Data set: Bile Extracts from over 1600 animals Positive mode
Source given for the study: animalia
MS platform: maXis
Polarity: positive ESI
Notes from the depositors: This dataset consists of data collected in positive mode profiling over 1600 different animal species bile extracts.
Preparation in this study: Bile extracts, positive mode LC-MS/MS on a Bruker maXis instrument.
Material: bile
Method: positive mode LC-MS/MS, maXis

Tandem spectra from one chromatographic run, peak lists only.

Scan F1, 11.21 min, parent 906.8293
- 158.929	32
- 158.965	136
- 181.012	33
- 192.143	40
- 226.949	999
- 227.957	50
- 228.956	41
- 260.101	35
- 281.155	31
- 294.940	152
- 299.057	60
- 362.927	437
- 369.355	95
- 430.842	64
- 430.912	269
- 431.929	36
- 498.901	73
- 566.893	64
- 761.581	46
- 762.593	39
- 773.593	49
- 838.854	35

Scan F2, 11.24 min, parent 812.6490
- 200.952	114
- 226.952	103
- 270.979	149
- 317.178	109
- 336.922	70
- 369.236	264
- 369.342	111
- 384.162	66
- 384.251	999
- 385.243	250
- 386.220	106
- 387.206	66
- 387.252	153
- 429.297	73
- 444.304	568
- 445.296	208
- 446.313	80
- 447.305	475
- 448.309	65
- 685.526	82
- 752.588	89
- 812.652	896

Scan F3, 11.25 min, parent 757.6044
- 161.132	23
- 163.155	14
- 226.944	15
- 239.098	14
- 369.232	22
- 369.348	20
- 371.118	15
- 371.253	988
- 372.258	260
- 373.256	27
- 387.248	42
- 388.266	17
- 389.263	287
- 390.263	57
- 391.276	20
- 739.597	311
- 740.443	15
- 740.602	130
- 741.527	14
- 741.583	33
- 755.579	60
- 757.605	999

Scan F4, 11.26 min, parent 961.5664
- 158.918	34
- 158.963	571
- 221.155	36
- 226.951	999
- 227.958	41
- 315.020	48
- 352.190	32
- 352.894	51
- 371.249	68
- 372.259	55
- 430.906	45
- 498.903	33
- 561.897	36
- 757.503	43
- 757.579	136
- 757.618	188
- 758.538	49
- 758.573	57
- 758.617	88
- 759.619	35
- 830.928	32
- 958.647	31

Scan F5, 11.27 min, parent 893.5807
- 200.950	78
- 226.949	292
- 369.351	66
- 371.254	358
- 372.255	146
- 389.257	89
- 521.369	58
- 523.354	66
- 569.453	54
- 739.537	73
- 739.611	97
- 740.591	120
- 755.598	71
- 757.602	999
- 758.547	198
- 758.604	431
- 759.602	110
- 760.601	62
- 889.676	81
- 890.687	97
- 891.620	124
- 891.689	260

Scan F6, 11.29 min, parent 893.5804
- 158.964	125
- 226.950	271
- 371.255	426
- 372.257	125
- 373.269	79
- 387.252	71
- 389.232	82
- 523.358	78
- 739.564	121
- 739.596	145
- 740.532	65
- 740.577	78
- 741.603	69
- 757.444	68
- 757.501	188
- 757.611	999
- 758.523	72
- 758.612	681
- 759.625	119
- 889.716	92
- 890.699	156
- 891.705	316

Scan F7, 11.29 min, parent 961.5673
- 158.924	45
- 158.964	882
- 159.962	36
- 216.923	55
- 226.903	43
- 226.952	999
- 227.953	76
- 270.979	64
- 351.034	35
- 355.064	36
- 362.925	47
- 371.249	84
- 389.263	64
- 599.432	39
- 739.608	36
- 757.594	181
- 757.638	105
- 758.573	81
- 758.610	97
- 759.567	39
- 828.456	42

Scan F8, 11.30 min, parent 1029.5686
- 158.966	156
- 226.951	999
- 227.947	46
- 294.938	130
- 357.252	37
- 371.242	36
- 430.914	57
- 491.929	59
- 498.897	39
- 756.565	54
- 757.534	81
- 757.606	258
- 758.484	33
- 758.603	216
- 759.543	63
- 759.611	90
- 759.678	39
- 989.006	33

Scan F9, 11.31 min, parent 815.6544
- 135.007	38
- 200.951	64
- 270.970	62
- 369.238	221
- 369.359	41
- 370.247	105
- 384.249	615
- 385.252	201
- 386.231	81
- 387.247	80
- 388.254	38
- 429.295	116
- 444.255	43
- 444.309	278
- 445.304	116
- 447.308	353
- 448.307	125
- 752.582	35
- 752.607	46
- 812.657	428
- 813.657	349
- 815.653	999

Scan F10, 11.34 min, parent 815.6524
- 200.953	62
- 226.948	56
- 270.980	65
- 369.236	274
- 370.237	48
- 371.253	61
- 384.251	537
- 385.255	206
- 386.234	71
- 387.248	169
- 429.295	98
- 444.307	228
- 445.306	93
- 446.305	48
- 447.308	459
- 448.310	150
- 752.592	50
- 797.649	52
- 812.650	355
- 813.529	54
- 813.656	517
- 815.652	999

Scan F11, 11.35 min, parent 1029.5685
- 135.000	47
- 158.967	421
- 226.952	999
- 227.951	85
- 260.016	46
- 265.958	37
- 270.982	40
- 294.940	117
- 371.250	146
- 389.268	55
- 498.897	43
- 687.098	38
- 740.595	49
- 755.555	38
- 755.599	43
- 757.464	67
- 757.612	410
- 758.473	57
- 758.527	55
- 758.606	213
- 759.633	49
- 896.495	40

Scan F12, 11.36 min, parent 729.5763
- 184.072	72
- 216.918	61
- 226.947	140
- 343.150	59
- 343.222	712
- 344.230	216
- 359.210	999
- 360.218	266
- 361.172	66
- 361.234	352
- 362.237	77
- 364.284	145
- 365.281	65
- 369.354	112
- 685.438	214
- 686.429	203
- 711.572	242
- 712.576	166
- 713.555	65
- 727.454	62
- 727.556	622
- 729.580	582

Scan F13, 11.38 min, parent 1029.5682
- 158.960	220
- 188.995	43
- 226.952	999
- 227.951	45
- 273.992	42
- 294.943	241
- 362.930	76
- 365.125	44
- 371.249	147
- 389.231	55
- 389.286	53
- 421.928	43
- 548.045	48
- 556.860	63
- 742.606	66
- 757.490	64
- 757.600	488
- 758.462	68
- 758.522	80
- 758.618	257
- 759.616	145
- 828.801	45

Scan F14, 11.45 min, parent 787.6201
- 158.965	98
- 177.090	82
- 203.180	42
- 226.948	133
- 265.178	127
- 266.188	46
- 318.181	44
- 341.197	72
- 362.251	71
- 362.275	123
- 369.346	117
- 401.261	55
- 417.255	307
- 418.237	56
- 419.274	708
- 420.275	152
- 421.277	53
- 633.495	70
- 687.522	72
- 756.606	45
- 785.608	215
- 787.621	999

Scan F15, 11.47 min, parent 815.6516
- 270.969	24
- 369.240	205
- 370.236	45
- 384.250	344
- 385.247	122
- 387.248	118
- 388.250	30
- 429.297	64
- 430.307	23
- 444.305	157
- 445.296	63
- 446.294	25
- 447.233	37
- 447.306	396
- 448.307	124
- 449.327	22
- 752.597	30
- 797.629	34
- 798.656	24
- 812.652	197
- 813.647	259
- 815.651	999

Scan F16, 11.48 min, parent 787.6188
- 107.081	43
- 158.962	52
- 226.946	128
- 243.213	40
- 265.176	93
- 318.165	44
- 319.187	140
- 362.273	62
- 369.240	96
- 369.354	143
- 387.271	41
- 401.257	52
- 417.259	212
- 418.261	41
- 419.277	656
- 420.279	164
- 633.513	66
- 686.527	43
- 687.530	54
- 785.500	61
- 785.601	269
- 787.623	999

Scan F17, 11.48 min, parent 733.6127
- 95.087	102
- 109.102	107
- 147.114	265
- 149.135	187
- 161.133	269
- 163.148	114
- 175.150	206
- 189.162	179
- 215.182	151
- 226.952	537
- 233.227	104
- 287.268	169
- 343.223	229
- 347.257	295
- 364.286	136
- 365.266	208
- 366.260	142
- 369.267	122
- 369.352	999
- 370.349	290
- 594.500	117
- 730.580	227

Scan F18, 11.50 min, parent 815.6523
- 270.978	30
- 369.238	213
- 370.244	37
- 384.185	29
- 384.251	348
- 385.249	105
- 386.236	31
- 387.249	123
- 388.251	33
- 429.295	89
- 430.299	38
- 444.307	111
- 445.304	59
- 447.305	359
- 448.311	116
- 752.592	35
- 753.598	41
- 797.645	33
- 812.535	42
- 812.649	195
- 813.649	243
- 815.649	999

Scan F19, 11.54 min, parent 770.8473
- 147.115	19
- 158.965	174
- 184.075	31
- 201.140	18
- 226.889	26
- 226.949	999
- 227.948	18
- 294.888	23
- 294.934	77
- 362.921	163
- 363.927	25
- 364.942	23
- 371.211	22
- 371.263	21
- 387.247	64
- 405.232	26
- 405.269	42
- 430.918	101
- 432.915	20
- 435.171	17
- 635.061	16
- 755.599	30

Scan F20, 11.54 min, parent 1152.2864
- 158.965	49
- 223.068	70
- 226.947	301
- 355.074	106
- 356.067	116
- 357.073	57
- 359.024	47
- 362.929	156
- 371.099	132
- 372.100	75
- 373.083	69
- 430.915	56
- 445.107	44
- 474.936	48
- 498.912	51
- 540.891	63
- 583.866	43
- 608.888	90
- 702.878	45
- 815.645	64
- 816.640	56
- 1152.274	999

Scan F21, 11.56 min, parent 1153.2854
- 158.954	41
- 226.950	137
- 299.057	35
- 355.069	59
- 356.079	52
- 357.040	31
- 359.025	33
- 362.924	52
- 371.076	41
- 371.104	43
- 373.089	29
- 374.069	41
- 430.093	51
- 430.914	42
- 472.876	31
- 474.935	34
- 746.874	31
- 815.642	48
- 1151.004	49
- 1151.052	43
- 1151.281	967
- 1153.281	999

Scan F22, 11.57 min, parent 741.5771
- 146.977	56
- 184.075	70
- 200.952	267
- 226.946	92
- 265.962	58
- 270.977	64
- 343.219	200
- 357.230	123
- 371.248	129
- 372.249	79
- 373.193	399
- 373.231	999
- 374.159	61
- 374.238	364
- 375.247	118
- 377.225	90
- 670.608	197
- 671.616	128
- 672.622	124
- 739.599	79
- 739.669	56
- 741.572	625

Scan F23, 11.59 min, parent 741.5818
- 158.953	54
- 161.139	54
- 184.021	51
- 200.954	237
- 226.952	112
- 343.197	67
- 344.230	48
- 357.231	112
- 369.344	46
- 371.260	63
- 373.233	999
- 374.237	197
- 375.198	45
- 375.247	102
- 377.236	48
- 608.008	46
- 670.614	99
- 671.592	60
- 671.636	48
- 672.594	51
- 739.569	58
- 741.581	519

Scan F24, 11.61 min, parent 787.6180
- 147.045	44
- 184.072	35
- 226.954	93
- 318.178	137
- 319.183	247
- 320.189	43
- 341.202	49
- 362.266	113
- 369.239	90
- 369.357	52
- 387.241	39
- 401.263	70
- 417.262	82
- 419.182	42
- 419.273	642
- 420.279	196
- 421.278	33
- 686.522	115
- 687.524	195
- 688.534	108
- 785.608	81
- 787.614	999

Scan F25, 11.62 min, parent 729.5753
- 147.118	54
- 161.140	66
- 215.176	63
- 226.950	96
- 343.221	753
- 344.220	227
- 347.248	67
- 359.215	587
- 360.217	226
- 361.234	281
- 362.233	76
- 362.270	68
- 364.270	62
- 369.350	171
- 593.487	57
- 685.432	127
- 686.432	134
- 687.435	53
- 711.576	150
- 712.571	74
- 727.546	308
- 729.569	999

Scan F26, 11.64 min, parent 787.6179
- 147.040	39
- 226.950	100
- 318.180	137
- 319.184	256
- 320.193	38
- 341.208	77
- 359.220	44
- 362.267	61
- 369.240	38
- 369.351	32
- 387.245	41
- 401.264	80
- 417.263	37
- 418.266	38
- 419.271	613
- 420.275	126
- 633.517	34
- 686.513	123
- 687.523	192
- 688.529	74
- 785.604	53
- 787.615	999

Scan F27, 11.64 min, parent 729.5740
- 161.128	59
- 191.173	63
- 343.221	895
- 344.224	303
- 345.211	59
- 359.179	72
- 359.218	430
- 360.221	108
- 361.230	382
- 362.230	136
- 364.288	76
- 365.265	87
- 369.345	169
- 685.348	54
- 685.433	140
- 686.443	132
- 687.434	61
- 711.573	176
- 712.567	138
- 727.496	64
- 727.555	243
- 729.574	999

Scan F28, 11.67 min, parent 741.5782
- 129.987	62
- 184.079	51
- 200.953	143
- 203.176	61
- 226.927	54
- 226.955	71
- 259.252	48
- 265.960	50
- 343.227	142
- 344.203	88
- 371.248	81
- 373.158	72
- 373.232	999
- 374.224	201
- 375.240	122
- 376.244	69
- 670.603	73
- 671.604	56
- 673.543	49
- 673.583	51
- 739.617	53
- 741.573	369

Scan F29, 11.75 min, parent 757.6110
- 161.130	35
- 184.077	35
- 195.100	67
- 226.949	67
- 241.164	23
- 294.944	22
- 371.256	813
- 372.255	98
- 374.272	29
- 386.261	32
- 387.248	366
- 388.171	29
- 388.260	79
- 389.262	456
- 390.255	62
- 739.600	188
- 740.547	53
- 740.604	56
- 741.586	38
- 755.405	24
- 755.592	250
- 757.606	999

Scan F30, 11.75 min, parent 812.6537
- 200.956	161
- 226.949	109
- 265.176	71
- 270.979	211
- 317.172	183
- 369.239	556
- 369.345	211
- 370.243	68
- 384.249	610
- 385.241	249
- 387.240	243
- 429.294	240
- 444.306	197
- 445.298	213
- 447.215	74
- 447.309	999
- 448.307	181
- 685.517	83
- 752.583	81
- 753.576	65
- 797.645	107
- 812.650	654

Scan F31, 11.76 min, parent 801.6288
- 158.963	277
- 179.183	88
- 226.953	999
- 294.935	142
- 313.179	139
- 341.207	473
- 343.172	87
- 362.924	126
- 369.220	162
- 369.246	362
- 369.352	212
- 401.274	140
- 430.910	122
- 431.282	259
- 433.295	818
- 434.287	209
- 435.306	243
- 436.312	125
- 729.570	103
- 755.564	128
- 799.477	103
- 799.620	194

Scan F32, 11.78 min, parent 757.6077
- 121.106	37
- 226.952	124
- 369.252	47
- 371.196	88
- 371.259	988
- 372.181	35
- 372.261	196
- 373.266	37
- 387.187	58
- 387.248	378
- 388.254	82
- 389.053	46
- 389.145	42
- 389.179	39
- 389.264	536
- 390.273	152
- 739.599	234
- 740.574	91
- 754.597	59
- 755.433	33
- 755.594	280
- 757.610	999

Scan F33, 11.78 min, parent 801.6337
- 158.940	46
- 158.964	81
- 226.950	264
- 270.974	44
- 341.209	237
- 362.923	144
- 369.236	88
- 369.342	85
- 370.206	40
- 370.250	104
- 401.260	103
- 431.277	117
- 432.290	57
- 433.226	40
- 433.299	320
- 434.277	94
- 435.305	94
- 436.317	44
- 755.578	40
- 799.575	102
- 799.626	111
- 801.640	999

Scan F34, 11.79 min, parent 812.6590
- 200.953	76
- 226.951	107
- 270.974	173
- 317.168	131
- 369.239	473
- 369.315	111
- 369.354	194
- 370.236	71
- 384.185	99
- 384.251	722
- 385.243	195
- 386.239	80
- 387.254	266
- 429.299	167
- 444.303	255
- 445.293	250
- 446.303	76
- 447.308	999
- 448.314	265
- 743.588	75
- 752.606	83
- 812.648	524

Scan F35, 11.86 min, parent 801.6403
- 158.958	33
- 226.949	143
- 341.212	81
- 342.217	22
- 362.930	43
- 369.239	227
- 369.345	17
- 370.182	26
- 370.245	51
- 370.361	17
- 373.225	30
- 374.236	22
- 401.268	93
- 402.270	48
- 431.283	38
- 433.225	46
- 433.294	320
- 434.299	101
- 435.316	73
- 462.935	17
- 799.623	47
- 801.637	999

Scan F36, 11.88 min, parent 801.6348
- 158.961	19
- 226.951	125
- 294.934	19
- 341.198	53
- 362.932	25
- 369.171	19
- 369.238	340
- 370.239	101
- 373.208	20
- 373.233	26
- 401.261	149
- 402.260	29
- 430.923	24
- 431.286	55
- 432.281	34
- 433.176	21
- 433.291	519
- 434.293	108
- 435.308	44
- 755.599	19
- 799.614	65
- 801.637	999

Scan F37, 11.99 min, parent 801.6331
- 158.965	8
- 226.947	57
- 341.205	85
- 342.207	24
- 369.238	254
- 369.353	12
- 370.169	8
- 370.244	61
- 371.247	16
- 373.232	25
- 401.185	18
- 401.263	149
- 402.266	35
- 431.273	16
- 433.163	9
- 433.289	410
- 434.293	104
- 435.301	28
- 769.596	8
- 770.606	9
- 799.620	14
- 801.633	999

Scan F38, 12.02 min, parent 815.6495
- 200.949	27
- 226.955	28
- 265.175	127
- 270.976	49
- 317.174	28
- 319.189	35
- 369.237	59
- 384.245	69
- 387.250	38
- 429.294	33
- 445.282	120
- 446.293	61
- 447.307	469
- 448.309	124
- 633.520	121
- 634.525	73
- 635.527	30
- 686.512	37
- 687.523	50
- 812.650	55
- 813.640	181
- 815.648	999

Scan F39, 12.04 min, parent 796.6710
- 121.102	110
- 147.115	143
- 148.114	82
- 149.127	116
- 158.968	165
- 161.136	168
- 165.166	108
- 175.157	87
- 189.163	131
- 215.179	83
- 226.950	223
- 341.198	324
- 369.236	276
- 369.341	629
- 370.336	118
- 370.355	149
- 373.233	81
- 401.268	380
- 431.279	105
- 433.291	999
- 687.569	127
- 715.597	170

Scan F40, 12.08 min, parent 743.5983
- 134.989	70
- 135.007	103
- 147.109	72
- 158.954	63
- 158.976	111
- 184.075	168
- 200.952	999
- 201.954	72
- 226.955	152
- 270.976	246
- 336.927	310
- 343.224	749
- 344.226	194
- 373.176	130
- 373.233	451
- 374.235	176
- 375.257	254
- 376.255	88
- 404.904	65
- 741.508	96
- 741.575	241
- 743.599	840

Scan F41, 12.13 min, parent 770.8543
- 125.001	23
- 146.979	52
- 147.121	20
- 158.966	320
- 184.071	101
- 200.952	64
- 216.923	29
- 226.953	999
- 227.956	54
- 228.953	29
- 243.944	69
- 289.919	22
- 294.935	86
- 362.916	86
- 371.249	64
- 387.244	42
- 403.237	34
- 404.291	20
- 405.261	26
- 430.920	80
- 563.250	21
- 586.543	22

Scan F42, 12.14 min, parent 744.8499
- 158.967	69
- 184.070	273
- 200.913	184
- 200.952	999
- 201.951	69
- 226.955	335
- 243.942	63
- 268.929	89
- 270.971	150
- 336.927	390
- 343.226	201
- 344.223	157
- 369.298	99
- 369.332	102
- 369.360	145
- 373.232	239
- 374.249	159
- 375.231	154
- 404.909	108
- 544.247	64
- 544.286	76
- 742.580	79

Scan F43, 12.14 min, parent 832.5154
- 149.132	71
- 158.964	90
- 184.075	160
- 200.953	191
- 216.918	69
- 218.917	76
- 224.201	122
- 226.918	72
- 226.951	276
- 270.981	85
- 336.927	97
- 369.360	75
- 446.149	195
- 462.140	73
- 464.070	91
- 464.168	999
- 465.136	128
- 465.168	163
- 466.177	95
- 560.268	98
- 650.581	90
- 832.512	459

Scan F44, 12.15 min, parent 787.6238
- 107.966	96
- 158.966	142
- 184.038	82
- 184.074	999
- 185.075	125
- 200.951	67
- 226.951	537
- 242.943	84
- 243.944	174
- 244.979	52
- 277.180	86
- 311.926	50
- 362.894	65
- 362.925	90
- 369.355	102
- 387.241	70
- 387.264	66
- 404.161	49
- 406.165	66
- 419.268	117
- 420.268	72
- 447.905	54

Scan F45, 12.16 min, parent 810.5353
- 146.980	227
- 148.008	138
- 158.965	128
- 184.074	659
- 200.954	420
- 226.950	164
- 294.932	92
- 317.169	999
- 318.173	86
- 336.922	175
- 384.248	124
- 406.158	168
- 424.169	181
- 442.179	280
- 444.185	110
- 624.571	88
- 625.523	91
- 625.582	121
- 685.514	256
- 686.511	170
- 748.543	86
- 749.563	91

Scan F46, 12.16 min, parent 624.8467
- 158.966	110
- 200.954	232
- 204.976	52
- 216.919	65
- 218.922	57
- 226.951	156
- 329.956	34
- 331.939	46
- 373.956	41
- 393.967	47
- 413.980	56
- 415.989	44
- 457.966	45
- 475.997	68
- 477.989	97
- 540.004	214
- 558.010	54
- 560.209	52
- 560.261	139
- 621.873	42
- 622.026	999
- 623.030	226

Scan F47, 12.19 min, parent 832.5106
- 158.965	104
- 184.073	169
- 216.925	130
- 226.950	454
- 294.937	60
- 352.897	94
- 420.882	65
- 446.152	344
- 447.165	69
- 462.157	118
- 464.167	986
- 465.170	311
- 466.175	96
- 560.150	52
- 560.265	424
- 561.272	107
- 562.282	50
- 652.570	57
- 696.243	129
- 776.588	70
- 830.500	77
- 832.512	999

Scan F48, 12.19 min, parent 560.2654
- 124.080	9
- 158.965	34
- 200.928	8
- 200.953	19
- 216.924	26
- 218.913	31
- 221.918	9
- 226.951	69
- 227.954	9
- 289.912	20
- 291.898	12
- 357.154	8
- 515.234	8
- 542.242	11
- 558.239	37
- 560.260	999

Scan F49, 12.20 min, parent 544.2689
- 158.964	30
- 184.899	14
- 200.954	108
- 216.917	24
- 226.950	21
- 248.870	16
- 274.276	16
- 296.873	16
- 542.186	15
- 542.254	42
- 544.264	999

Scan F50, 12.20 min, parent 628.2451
- 130.066	15
- 158.967	105
- 164.921	14
- 200.951	31
- 216.923	138
- 218.918	91
- 226.950	299
- 228.961	26
- 289.915	37
- 352.883	22
- 359.878	16
- 362.939	18
- 420.891	18
- 558.249	15
- 560.092	16
- 560.137	31
- 560.265	999
- 561.133	18
- 561.269	299
- 562.227	37
- 562.263	84
- 626.275	18

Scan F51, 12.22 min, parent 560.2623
- 150.930	24
- 158.964	156
- 200.949	26
- 216.925	140
- 218.885	20
- 218.917	171
- 221.886	18
- 221.919	24
- 226.911	49
- 226.950	391
- 227.951	37
- 232.920	18
- 271.894	29
- 289.910	55
- 300.133	18
- 328.908	18
- 336.888	18
- 352.898	20
- 362.927	20
- 363.922	20
- 558.236	33
- 560.263	999

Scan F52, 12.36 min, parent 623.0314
- 245.942	83
- 269.947	68
- 280.897	85
- 289.942	161
- 331.955	101
- 351.955	85
- 353.955	100
- 354.944	90
- 373.966	125
- 391.975	73
- 393.970	280
- 413.980	110
- 415.968	99
- 455.946	115
- 455.990	177
- 475.992	187
- 477.985	491
- 539.919	129
- 540.009	778
- 541.004	121
- 558.023	216
- 623.036	999

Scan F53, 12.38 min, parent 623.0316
- 125.993	63
- 289.941	85
- 291.939	90
- 309.959	62
- 311.953	59
- 331.957	148
- 351.957	155
- 354.957	61
- 393.971	282
- 395.969	73
- 413.976	165
- 415.971	112
- 455.991	222
- 457.983	87
- 475.992	211
- 477.993	350
- 478.991	63
- 540.007	999
- 541.004	153
- 558.019	346
- 559.008	56
- 623.031	880

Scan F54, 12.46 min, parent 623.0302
- 287.947	48
- 289.940	109
- 290.926	52
- 331.951	169
- 333.952	53
- 351.956	97
- 353.954	49
- 373.960	45
- 391.972	49
- 393.967	276
- 411.981	41
- 413.975	135
- 415.972	238
- 455.990	194
- 475.995	243
- 477.989	427
- 478.971	54
- 540.003	979
- 541.007	125
- 558.020	340
- 559.032	54
- 623.032	999

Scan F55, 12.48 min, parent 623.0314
- 269.938	61
- 287.945	50
- 289.941	88
- 290.927	55
- 291.936	56
- 331.956	148
- 349.957	49
- 351.960	135
- 353.957	59
- 373.967	51
- 393.965	231
- 413.976	181
- 415.966	163
- 455.984	191
- 457.978	94
- 475.989	252
- 477.986	432
- 478.997	63
- 540.006	999
- 541.009	152
- 558.016	420
- 623.031	842

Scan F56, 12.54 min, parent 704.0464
- 184.072	216
- 187.080	45
- 195.989	42
- 201.085	50
- 493.185	45
- 622.028	53
- 643.927	98
- 644.018	999
- 645.024	130

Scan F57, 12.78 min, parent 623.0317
- 125.993	69
- 204.976	55
- 274.937	51
- 289.943	78
- 290.928	52
- 311.948	54
- 331.953	128
- 351.959	76
- 353.958	49
- 371.968	49
- 373.964	74
- 393.970	258
- 413.975	197
- 415.967	128
- 455.987	231
- 475.993	252
- 477.987	396
- 478.985	58
- 540.005	999
- 541.010	135
- 558.016	347
- 623.031	895

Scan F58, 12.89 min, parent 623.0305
- 269.937	55
- 287.951	64
- 289.944	97
- 291.940	56
- 309.958	45
- 331.954	148
- 351.959	106
- 353.954	61
- 393.971	268
- 395.968	59
- 413.976	168
- 415.976	168
- 416.959	49
- 455.990	237
- 457.984	75
- 475.993	248
- 477.991	415
- 540.006	999
- 541.009	106
- 558.016	365
- 559.021	48
- 623.032	916

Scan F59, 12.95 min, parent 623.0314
- 125.993	51
- 204.972	48
- 274.932	57
- 289.942	61
- 331.952	132
- 349.963	40
- 351.959	118
- 353.952	40
- 391.978	50
- 393.970	228
- 395.970	48
- 413.976	154
- 415.974	141
- 455.988	199
- 457.982	85
- 475.997	189
- 477.987	366
- 478.982	67
- 540.006	999
- 541.009	143
- 558.016	317
- 623.033	958

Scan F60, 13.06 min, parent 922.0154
- 301.141	106
- 380.820	43
- 423.149	42
- 790.003	51
- 791.037	45
- 922.017	999

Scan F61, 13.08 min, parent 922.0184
- 209.077	627
- 301.137	999
- 302.142	608
- 592.840	627
- 648.295	745
- 808.680	672

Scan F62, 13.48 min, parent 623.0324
- 125.992	46
- 289.944	85
- 290.927	49
- 291.939	52
- 329.956	40
- 331.955	133
- 351.961	82
- 353.958	55
- 373.961	48
- 393.971	266
- 395.970	49
- 413.977	155
- 415.971	173
- 455.986	214
- 457.981	54
- 475.998	262
- 477.989	398
- 478.987	60
- 540.008	999
- 541.009	134
- 558.019	357
- 623.031	972

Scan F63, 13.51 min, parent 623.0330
- 289.944	60
- 290.928	50
- 291.937	53
- 329.954	45
- 331.956	159
- 351.961	97
- 352.940	42
- 353.955	57
- 393.970	244
- 395.966	43
- 413.977	153
- 415.973	140
- 455.987	197
- 457.988	64
- 475.996	280
- 477.989	394
- 478.982	52
- 540.006	885
- 541.008	126
- 558.020	370
- 559.025	44
- 623.031	999

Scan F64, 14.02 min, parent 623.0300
- 269.937	66
- 289.943	81
- 290.928	55
- 291.938	60
- 329.958	61
- 331.953	152
- 333.949	57
- 351.958	117
- 353.952	57
- 393.966	267
- 395.965	51
- 413.975	156
- 415.972	166
- 455.986	248
- 457.975	81
- 475.991	279
- 477.986	397
- 478.980	55
- 540.002	999
- 541.006	113
- 558.016	346
- 623.026	949
